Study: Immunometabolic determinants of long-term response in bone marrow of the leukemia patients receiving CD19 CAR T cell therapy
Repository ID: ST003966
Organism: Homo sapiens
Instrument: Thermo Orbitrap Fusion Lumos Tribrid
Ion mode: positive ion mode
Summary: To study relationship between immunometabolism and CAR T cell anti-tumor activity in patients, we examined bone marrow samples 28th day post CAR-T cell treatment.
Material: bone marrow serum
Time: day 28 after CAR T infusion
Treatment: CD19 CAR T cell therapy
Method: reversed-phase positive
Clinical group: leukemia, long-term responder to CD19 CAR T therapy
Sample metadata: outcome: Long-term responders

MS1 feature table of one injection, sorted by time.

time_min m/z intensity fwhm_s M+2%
13.13 327.5960 3.1e6 9 -
13.13 554.2578 2.9e6 6 -
13.13 317.6601 2.9e6 7 -
13.13 393.5735 2.1e6 3 -
13.13 319.1091 1.6e6 4 -
13.13 422.7624 1.5e6 6 -
13.13 627.7230 1.5e6 6 -
13.13 419.7481 1.4e6 8 -
13.13 393.0740 1.4e6 5 -
13.13 544.2733 1.3e6 5 -
13.13 329.5926 1.2e6 4 -
13.13 277.6320 1.1e6 6 -
13.14 478.3291 5.4e6 11 -
13.14 580.2923 4.0e6 6 -
13.14 515.8148 3.9e6 6 -
13.14 318.1597 2.7e6 8 -
13.14 307.6514 1.6e6 7 -
13.14 420.7482 1.2e6 8 -
13.14 683.2154 9.7e5 5 -
13.14 354.9320 9.1e5 9 -
13.14 184.4856 8.2e5 6 -
13.14 658.4281 8.0e5 4 -
13.14 288.6407 7.5e5 7 -
13.15 276.6522 4.2e6 8 -
13.15 786.5999 3.5e6 30 -
13.15 809.5875 2.8e6 14 -
13.15 355.0566 1.4e6 7 -
13.15 655.4137 1.3e6 6 -
13.15 730.5380 1.2e6 7 -
13.15 362.8506 1.1e6 4 -
13.15 522.8004 1.0e6 5 -
13.15 181.9883 8.6e5 8 -
13.15 646.4271 7.8e5 4 -
13.16 369.5077 2.2e6 5 -
13.16 356.0543 1.7e6 6 -
13.16 112.9667 1.5e6 6 -
13.16 280.1715 1.4e6 8 -
13.16 543.2728 8.4e5 6 -
13.16 403.4825 7.7e5 4 -
13.16 297.1664 7.0e5 6 -
13.17 543.7728 2.3e6 6 -
13.17 668.4155 2.3e6 8 -
13.17 655.9141 2.0e6 7 -
13.17 240.0997 2.0e6 9 -
13.17 369.1746 1.9e6 7 -
13.17 299.1442 1.6e6 2 -
13.17 140.9617 1.2e6 10 -
13.17 804.5510 1.2e6 7 -
13.17 680.4156 9.8e5 7 -
13.17 771.9658 9.1e5 5 -
13.17 800.4246 8.5e5 4 -
13.18 756.5533 4.9e6 16 -
13.18 552.2595 3.6e6 7 -
13.18 519.3249 3.0e6 7 -
13.18 780.5527 2.8e6 12 -
13.18 701.5590 2.6e6 10 -
13.18 184.0734 2.5e6 9 -
13.18 772.4653 1.9e6 5 -
13.18 832.5842 1.3e6 7 -
13.18 732.5526 1.1e6 7 -
13.18 507.3239 9.3e5 3 -
13.18 285.9092 8.1e5 7 -
13.19 223.9885 5.5e6 19 -
13.19 591.2624 2.4e6 6 -
13.19 308.1490 9.6e5 6 -
13.20 295.6482 1.8e6 10 -
13.20 289.1773 1.2e6 9 -
13.20 509.3344 1.0e6 7 -
13.21 354.1125 9.3e5 4 -
13.21 109.5216 9.1e5 8 -
13.21 523.3018 7.3e5 5 -
13.22 100.5128 4.9e6 5 -
13.22 178.2888 4.0e6 4 -
13.22 703.5743 3.8e6 12 -
13.22 108.0228 8.9e5 7 -
13.22 150.9958 8.9e5 6 -
13.22 675.5428 8.8e5 6 -
13.22 268.2455 7.7e5 6 -
13.22 534.2951 7.5e5 5 -
13.22 520.3404 7.0e5 6 -
13.22 729.5912 6.9e5 3 -
13.22 119.0136 3.5e6 8 -
13.22 195.9935 2.9e6 19 -
13.22 130.5216 1.4e6 9 -
13.22 178.9908 1.4e6 17 -
13.22 182.9619 1.0e6 19 -
13.24 154.9669 1.6e6 27 -
13.24 125.9642 1.0e6 33 -
13.25 149.9880 1.6e6 21 -
13.25 540.3044 1.0e6 8 -
13.25 166.9830 8.0e5 13 -
13.25 140.9513 7.3e5 15 -
13.27 290.6402 7.1e5 8 -
13.28 126.9719 4.2e6 21 -
13.28 167.9985 1.6e6 25 -
13.30 290.1410 1.7e6 10 -
13.31 147.0309 2.9e6 15 -
13.31 280.6548 1.5e6 10 -
13.31 289.6416 1.3e6 10 -
13.31 544.3376 1.2e6 8 -
13.32 173.0302 1.3e6 16 -
13.33 132.0036 2.2e6 21 -
13.33 150.0142 1.1e6 18 -
13.35 145.0352 3.8e6 30 -
13.38 296.1467 2.4e6 14 -
13.38 595.2570 8.2e5 12 -
13.38 288.6412 2.9e6 12 -
13.45 100.5100 4.8e6 9 -
13.45 111.9683 2.0e6 7 -
13.47 111.5193 2.4e6 8 -
13.48 111.9844 2.6e6 8 -
13.48 110.5217 7.8e5 15 -
13.49 287.8891 1.5e6 13 -
13.50 172.9771 4.4e6 43 -
13.50 111.9683 2.3e6 3 -
13.50 138.9953 1.8e6 20 -
13.51 130.9664 2.7e6 7 -
13.52 159.9691 1.5e6 18 -
13.52 149.9561 1.2e6 24 -
13.52 152.9949 1.0e6 19 -
13.52 139.9633 9.3e5 17 -
13.52 147.9705 1.4e6 15 -
13.53 158.0029 2.7e6 98 -
13.53 299.9129 1.2e6 14 -
13.55 111.9844 3.1e6 37 -
13.55 130.9664 3.0e6 4 -
13.55 111.9684 2.4e6 4 -
13.55 172.9564 1.7e6 20 -
13.55 114.9715 1.0e6 12 -
13.55 127.9668 7.7e5 51 -
13.55 155.9937 7.4e5 25 -
13.56 131.9742 1.3e6 26 -
13.56 130.0079 1.1e6 17 -
13.56 304.8918 1.1e6 15 -
13.57 100.5100 3.0e6 10 -
13.57 276.8967 1.1e6 18 -
13.57 114.9641 9.0e5 21 -
13.58 126.9719 2.7e6 7 -
13.58 167.9818 6.9e5 49 -
13.60 111.9683 1.9e6 8 -
13.60 139.9822 1.3e6 3 -
13.62 112.0184 1.8e6 4 -
13.63 114.9714 1.2e6 5 -
13.68 241.8840 4.5e6 21 -
13.68 126.9719 2.4e6 3 -
13.68 116.9619 1.2e6 10 -
13.68 130.0079 9.7e5 14 -
13.68 254.9155 8.0e5 20 -
13.69 259.8945 7.1e5 21 -
13.73 126.9719 1.9e6 3 -
13.78 111.9683 1.2e6 4 -
13.82 259.8870 1.0e6 14 -
13.82 354.8408 7.8e5 14 52
13.82 148.9770 7.4e5 21 -
13.83 286.8817 1.5e6 14 -
13.83 284.9108 9.7e5 20 -
13.83 285.9092 7.7e5 19 -
13.83 280.9155 7.1e5 19 -
13.84 266.9382 9.6e5 15 -
13.84 256.8917 8.7e5 15 -
13.84 225.9117 7.9e5 16 -
13.84 353.8330 2.3e6 6 -
13.84 253.9078 1.1e6 15 -
13.84 111.9683 1.0e6 9 -
13.85 114.9714 1.3e6 6 -
13.89 145.0352 1.8e6 46 -
13.89 125.9862 1.3e6 4 -
13.89 130.0079 1.1e6 3 -
13.90 112.0179 9.4e5 7 -
13.92 171.9930 3.3e6 59 -
13.92 199.9879 3.1e6 54 -
13.92 110.0200 1.4e6 3 -
13.92 125.9862 1.4e6 2 -
13.92 148.9770 9.0e5 4 -
13.94 159.9617 7.9e5 60 -
13.94 140.9820 6.9e5 10 -
13.94 204.9668 6.8e5 49 -
13.95 236.9388 2.1e6 90 -
13.95 176.9720 2.1e6 60 -
13.95 114.9714 1.5e6 5 -
13.95 143.0396 1.4e6 42 -
13.95 148.9770 1.0e6 5 -
13.95 116.9619 8.8e5 4 -
13.95 184.9610 8.1e5 52 -
13.96 130.9664 4.8e6 69 -
13.96 303.8840 1.6e6 24 -
13.96 200.9721 1.4e6 91 -
13.98 110.0200 1.2e6 5 -
13.98 130.0079 1.1e6 5 -
13.98 126.1365 7.1e5 45 -
13.99 156.9661 2.6e6 66 -
13.99 138.9860 7.9e5 11 -
14.00 114.9714 1.4e6 3 -
14.01 112.0179 7.8e5 18 -
14.03 114.9714 1.4e6 8 -
14.04 111.0202 1.5e6 5 -
14.05 110.0200 1.0e6 2 -
14.08 110.0200 8.0e5 14 -
14.10 126.9719 1.2e6 12 -
14.10 115.9640 1.0e6 2 -
